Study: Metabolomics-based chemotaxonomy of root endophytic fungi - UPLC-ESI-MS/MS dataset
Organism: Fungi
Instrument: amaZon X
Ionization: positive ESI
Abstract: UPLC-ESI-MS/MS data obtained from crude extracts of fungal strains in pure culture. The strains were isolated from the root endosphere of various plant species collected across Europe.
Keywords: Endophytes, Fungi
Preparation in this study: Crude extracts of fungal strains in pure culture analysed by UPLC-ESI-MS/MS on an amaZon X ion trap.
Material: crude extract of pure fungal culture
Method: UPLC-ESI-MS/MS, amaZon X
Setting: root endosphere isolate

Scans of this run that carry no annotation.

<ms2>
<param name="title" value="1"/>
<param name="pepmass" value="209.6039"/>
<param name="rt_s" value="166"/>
<mass_to_charge>123.0630 133.1028 139.0839 166.9280 172.9594 190.0418 191.1089 193.9479 198.8781 207.8653</mass_to_charge>
<intensity>28.0 58.4 20.2 23.3 17.9 58.9 100.0 35.8 34.2 19.6</intensity>
</ms2>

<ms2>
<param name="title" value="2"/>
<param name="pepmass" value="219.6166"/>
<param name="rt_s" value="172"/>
<mass_to_charge>120.9788 149.0837 190.8715 191.0186 195.9289 202.9530 213.2093</mass_to_charge>
<intensity>73.7 53.1 100.0 57.6 95.6 69.0 68.9</intensity>
</ms2>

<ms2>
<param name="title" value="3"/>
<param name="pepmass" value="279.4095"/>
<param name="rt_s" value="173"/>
<mass_to_charge>109.0702 121.0658 149.1432 180.0756 208.0380 209.0844 218.9807 220.0432 232.0798 261.1578</mass_to_charge>
<intensity>12.5 22.2 13.1 24.2 22.5 13.7 100.0 23.7 12.7 21.6</intensity>
</ms2>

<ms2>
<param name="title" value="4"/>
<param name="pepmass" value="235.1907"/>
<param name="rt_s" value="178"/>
<mass_to_charge>135.1463 151.0748 157.0108 189.0456 189.9040 191.1071 206.9652 216.0363 217.0546 219.0107</mass_to_charge>
<intensity>34.8 37.8 41.3 53.0 55.6 54.2 48.8 45.1 91.1 100.0</intensity>
</ms2>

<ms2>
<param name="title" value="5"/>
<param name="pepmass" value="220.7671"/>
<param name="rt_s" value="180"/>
<mass_to_charge>132.9969 160.9584 163.1147 188.9532 190.9786 191.9008 194.0618 201.0641 202.9912 218.9041</mass_to_charge>
<intensity>17.4 21.4 18.5 14.3 100.0 24.0 19.7 28.8 24.8 20.3</intensity>
</ms2>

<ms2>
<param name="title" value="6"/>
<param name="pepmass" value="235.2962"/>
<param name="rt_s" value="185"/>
<mass_to_charge>159.0670 175.1026 176.1085 189.0453 189.9807 191.1186 205.0048 207.0814 217.0406 219.0062</mass_to_charge>
<intensity>25.5 24.1 33.4 72.0 69.6 41.7 36.8 50.6 83.9 100.0</intensity>
</ms2>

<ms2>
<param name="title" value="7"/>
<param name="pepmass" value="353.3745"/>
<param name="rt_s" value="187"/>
<mass_to_charge>219.0286 307.0880 308.0969 334.1108 335.1630 336.0553</mass_to_charge>
<intensity>17.5 100.0 12.2 6.7 4.7 5.7</intensity>
</ms2>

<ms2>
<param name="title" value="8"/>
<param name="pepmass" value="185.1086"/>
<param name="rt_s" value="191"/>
<mass_to_charge>113.0532 114.1155 140.9483 141.9326 142.0692 157.0840 158.9898 166.8961 175.9283</mass_to_charge>
<intensity>19.3 15.0 15.3 100.0 15.6 22.3 17.5 15.7 19.6</intensity>
</ms2>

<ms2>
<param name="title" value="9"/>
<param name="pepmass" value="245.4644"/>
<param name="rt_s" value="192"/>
<mass_to_charge>120.0393 159.1153 171.0490 199.0945 216.9060 217.1628 221.9813 225.8754 227.0771 230.9171</mass_to_charge>
<intensity>100.0 30.2 31.3 49.1 51.1 54.9 33.4 57.1 96.8 31.9</intensity>
</ms2>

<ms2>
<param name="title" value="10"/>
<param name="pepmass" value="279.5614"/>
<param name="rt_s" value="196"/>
<mass_to_charge>121.1128 149.0591 176.9855 180.0050 207.9899 219.0066 220.0284 237.0701 252.8541 261.0387</mass_to_charge>
<intensity>22.6 16.9 19.6 20.0 27.1 100.0 62.0 21.4 16.6 27.7</intensity>
</ms2>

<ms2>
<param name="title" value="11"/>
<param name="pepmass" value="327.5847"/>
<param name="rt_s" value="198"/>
<mass_to_charge>133.0884 177.0606 236.0240 239.0770 248.0241 283.2407 308.1923 309.1569 311.0136 324.7120</mass_to_charge>
<intensity>100.0 20.4 87.9 26.0 25.4 29.1 23.6 29.9 28.2 21.8</intensity>
</ms2>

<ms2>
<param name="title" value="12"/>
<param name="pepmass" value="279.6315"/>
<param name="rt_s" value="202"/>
<mass_to_charge>148.9708 204.8904 208.0850 209.0933 219.0105 220.0190 243.2308 260.0429 261.3172 264.0125</mass_to_charge>
<intensity>12.2 11.4 21.9 12.9 100.0 55.2 12.2 19.4 17.8 30.7</intensity>
</ms2>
